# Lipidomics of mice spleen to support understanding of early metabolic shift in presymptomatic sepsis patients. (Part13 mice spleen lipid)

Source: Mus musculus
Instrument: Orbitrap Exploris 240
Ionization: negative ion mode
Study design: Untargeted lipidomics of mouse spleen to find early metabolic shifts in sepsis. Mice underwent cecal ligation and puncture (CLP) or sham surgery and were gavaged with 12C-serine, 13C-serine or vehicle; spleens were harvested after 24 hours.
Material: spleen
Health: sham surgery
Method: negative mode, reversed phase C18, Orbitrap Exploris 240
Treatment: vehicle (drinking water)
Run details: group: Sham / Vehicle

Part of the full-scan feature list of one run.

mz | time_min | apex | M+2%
854.042 | 6.06 | 1.2e6 | 107
845.146 | 6.07 | 2.1e6 | 53
864.070 | 6.07 | 1.3e6 | 84
797.165 | 6.08 | 4.0e6 | 49
786.507 | 6.08 | 1.4e6 | 14
746.169 | 6.08 | 1.4e6 | 51
850.559 | 6.09 | 5.5e6 | 18
719.149 | 6.09 | 1.2e6 | 81
729.177 | 6.11 | 4.1e7 | 49
521.082 | 6.11 | 5.8e6 | 32
611.133 | 6.11 | 4.3e6 | 37
593.122 | 6.11 | 1.4e6 | 43
947.178 | 6.12 | 1.2e7 | 69
966.103 | 6.12 | 5.8e6 | 100
976.132 | 6.12 | 4.9e6 | 74
870.184 | 6.14 | 5.1e6 | -
224.027 | 6.15 | 3.1e6 | -
225.025 | 6.15 | 2.5e6 | -
877.215 | 6.16 | 9.2e7 | 71
239.060 | 6.16 | 5.6e7 | -
223.028 | 6.16 | 2.5e7 | -
313.078 | 6.16 | 2.4e7 | 14
240.059 | 6.16 | 8.1e6 | 6
867.186 | 6.16 | 7.5e6 | 106
241.056 | 6.16 | 5.8e6 | -
202.079 | 6.16 | 4.4e6 | -
297.047 | 6.16 | 2.6e6 | 14
387.097 | 6.16 | 2.6e6 | 20
894.205 | 6.16 | 2.5e6 | 66
903.211 | 6.16 | 2.1e6 | -
904.212 | 6.16 | 2.0e6 | 38
203.087 | 6.16 | 1.3e6 | -
871.183 | 6.17 | 3.2e6 | 23
893.155 | 6.17 | 2.1e6 | 64
958.072 | 6.22 | 5.4e6 | 53
956.074 | 6.22 | 4.1e6 | -
729.177 | 6.30 | 6.1e7 | 52
719.149 | 6.30 | 1.1e7 | 83
797.165 | 6.30 | 8.9e6 | -
808.037 | 6.30 | 6.1e6 | 109
593.122 | 6.31 | 2.7e7 | 39
683.172 | 6.31 | 1.2e7 | 46
818.065 | 6.31 | 7.2e6 | 72
799.142 | 6.31 | 7.0e6 | 56
746.167 | 6.31 | 4.5e6 | 49
521.082 | 6.31 | 2.0e6 | 34
828.094 | 6.31 | 1.9e6 | 59
611.133 | 6.31 | 1.5e6 | 43
826.559 | 6.34 | 4.5e6 | 13
817.157 | 6.34 | 1.7e6 | 61
773.533 | 6.52 | 1.6e6 | 15
810.034 | 6.53 | 9.4e6 | 42
808.037 | 6.53 | 7.3e6 | -
762.507 | 6.53 | 1.9e6 | -
818.065 | 6.54 | 1.6e7 | 87
828.094 | 6.54 | 8.8e6 | 52
202.079 | 6.54 | 5.4e6 | -
755.174 | 6.54 | 2.4e6 | 44
799.138 | 6.55 | 1.6e7 | 58
822.062 | 6.55 | 4.6e6 | -
773.068 | 6.55 | 1.5e6 | 96
593.122 | 6.56 | 2.6e8 | 43
683.172 | 6.56 | 4.2e7 | 51
719.149 | 6.56 | 1.3e7 | 81
746.167 | 6.56 | 6.7e6 | 49
729.177 | 6.56 | 4.2e6 | 47
740.546 | 6.56 | 1.9e6 | -
203.087 | 6.56 | 1.8e6 | -
639.127 | 6.57 | 8.1e6 | 44
797.165 | 6.57 | 7.2e6 | -
521.082 | 6.57 | 2.1e6 | 29
594.074 | 6.57 | 1.2e6 | -
546.189 | 6.62 | 6.8e6 | 90
550.183 | 6.62 | 2.2e6 | -
591.329 | 6.65 | 2.1e6 | 8
206.973 | 6.66 | 8.5e6 | 2
556.218 | 6.66 | 3.8e6 | 59
547.322 | 6.66 | 1.6e6 | 7
600.225 | 6.66 | 1.6e6 | 55
221.025 | 6.66 | 1.3e6 | -
939.161 | 6.73 | 1.6e6 | 75
815.553 | 6.73 | 1.3e6 | 13
747.565 | 6.77 | 1.2e7 | 12
817.157 | 6.77 | 1.7e6 | 61
850.559 | 6.81 | 6.8e6 | 21
893.155 | 6.82 | 2.5e6 | 73
750.528 | 6.89 | 2.6e6 | 12
782.637 | 6.99 | 1.3e6 | 13
876.575 | 7.02 | 1.2e6 | 18
834.528 | 7.04 | 7.3e6 | 16
776.544 | 7.16 | 5.6e6 | 13
887.193 | 7.16 | 4.5e6 | 57
898.087 | 7.16 | 2.3e6 | 49
906.117 | 7.16 | 2.3e6 | 81
896.089 | 7.16 | 2.1e6 | -
953.536 | 7.24 | 1.5e6 | 16
885.549 | 7.26 | 2.9e7 | 16
956.517 | 7.32 | 1.2e6 | 20
826.560 | 7.33 | 4.2e7 | 14
762.507 | 7.33 | 7.5e6 | 14
894.546 | 7.34 | 2.4e6 | 16
746.512 | 7.41 | 2.2e6 | -
932.105 | 7.47 | 5.4e6 | 67
747.517 | 7.48 | 1.8e6 | 10
896.186 | 7.50 | 2.4e6 | 68
922.076 | 7.50 | 1.2e6 | 97
947.181 | 7.51 | 4.8e6 | 73
903.153 | 7.51 | 1.9e6 | 71
861.549 | 7.51 | 1.2e6 | 17
869.165 | 7.52 | 5.2e6 | 99
788.523 | 7.52 | 4.6e6 | 15
743.139 | 7.53 | 8.5e7 | 57
852.575 | 7.53 | 1.0e7 | 16
833.189 | 7.53 | 6.8e6 | 69
815.178 | 7.53 | 2.0e6 | -
810.528 | 7.55 | 9.8e6 | 15
789.144 | 7.55 | 5.0e6 | 51
727.107 | 7.55 | 3.1e6 | 49
817.156 | 7.56 | 4.8e6 | 66
202.079 | 7.56 | 2.4e6 | -
744.563 | 7.58 | 1.4e6 | 15
803.196 | 7.59 | 4.8e6 | 61
802.560 | 7.63 | 4.4e7 | 14
932.517 | 7.63 | 1.5e6 | 16
667.141 | 7.64 | 3.4e7 | 51
595.101 | 7.64 | 8.6e6 | 40
870.547 | 7.64 | 2.8e6 | 13
713.146 | 7.64 | 2.3e6 | 53
836.543 | 7.65 | 1.8e6 | -
871.183 | 7.66 | 1.3e6 | -
902.113 | 7.67 | 3.2e6 | 64
874.158 | 7.67 | 1.6e6 | 40
793.168 | 7.67 | 1.5e6 | 92
892.084 | 7.70 | 1.5e6 | 90
786.528 | 7.84 | 3.1e6 | -
833.188 | 7.86 | 1.2e6 | 69
828.575 | 7.87 | 9.6e6 | 14
743.139 | 7.87 | 3.7e6 | 59
878.591 | 7.87 | 1.5e6 | 16
893.155 | 7.87 | 1.4e6 | 74
738.507 | 7.88 | 1.1e7 | 12
1043.120 | 7.97 | 3.5e6 | -
1033.091 | 7.99 | 3.4e6 | -
1022.197 | 8.00 | 9.0e6 | -
1026.195 | 8.00 | 1.2e6 | -
1031.093 | 8.01 | 2.7e6 | -
968.223 | 8.04 | 2.9e6 | 77
977.230 | 8.04 | 1.6e6 | -
951.234 | 8.05 | 7.5e7 | 82
313.078 | 8.05 | 2.8e7 | 14
239.060 | 8.05 | 1.8e7 | -
223.028 | 8.05 | 9.7e6 | -
941.205 | 8.05 | 6.6e6 | 110
1032.091 | 8.05 | 4.4e6 | -
387.097 | 8.05 | 3.2e6 | 20
297.047 | 8.05 | 3.1e6 | -
978.230 | 8.05 | 1.6e6 | 46
1019.221 | 8.05 | 1.5e6 | -
224.027 | 8.05 | 1.3e6 | -
1024.196 | 8.06 | 4.7e6 | -
240.058 | 8.06 | 2.3e6 | -
241.056 | 8.06 | 1.9e6 | -
1035.089 | 8.06 | 1.5e6 | -
1021.196 | 8.07 | 9.9e6 | -
202.079 | 8.07 | 2.5e6 | -
461.116 | 8.08 | 1.7e6 | 28
1040.122 | 8.09 | 5.4e6 | 105
1050.151 | 8.09 | 4.5e6 | 84
1030.093 | 8.09 | 3.1e6 | -
1044.118 | 8.09 | 2.7e6 | 28
1034.089 | 8.09 | 2.6e6 | -
764.522 | 8.11 | 9.1e6 | 13
833.189 | 8.15 | 6.7e6 | -
797.603 | 8.15 | 6.3e6 | 11
789.144 | 8.15 | 4.5e6 | -
815.178 | 8.15 | 1.8e6 | 60
743.139 | 8.17 | 5.9e7 | 59
834.189 | 8.17 | 5.7e6 | -
835.187 | 8.17 | 4.9e6 | 26
932.105 | 8.17 | 3.7e6 | -
947.181 | 8.18 | 6.5e6 | 70
903.152 | 8.18 | 2.6e6 | 69
896.185 | 8.18 | 2.5e6 | 59
923.078 | 8.18 | 2.1e6 | -
869.165 | 8.19 | 5.4e6 | 98
791.143 | 8.19 | 2.7e6 | -
924.076 | 8.19 | 2.3e6 | 40
922.076 | 8.19 | 2.2e6 | -
714.508 | 8.22 | 3.9e6 | 13
810.565 | 8.23 | 2.6e6 | 18
521.082 | 8.24 | 1.4e6 | 32
567.088 | 8.25 | 2.4e6 | 33
667.141 | 8.29 | 4.0e6 | 47
814.500 | 8.29 | 1.4e6 | -
746.512 | 8.30 | 1.8e7 | 13
812.543 | 8.46 | 1.4e6 | 16
740.523 | 8.47 | 2.6e6 | 13
772.528 | 8.53 | 3.6e6 | 14
812.581 | 8.67 | 3.1e6 | 14
838.596 | 8.85 | 4.4e6 | 16
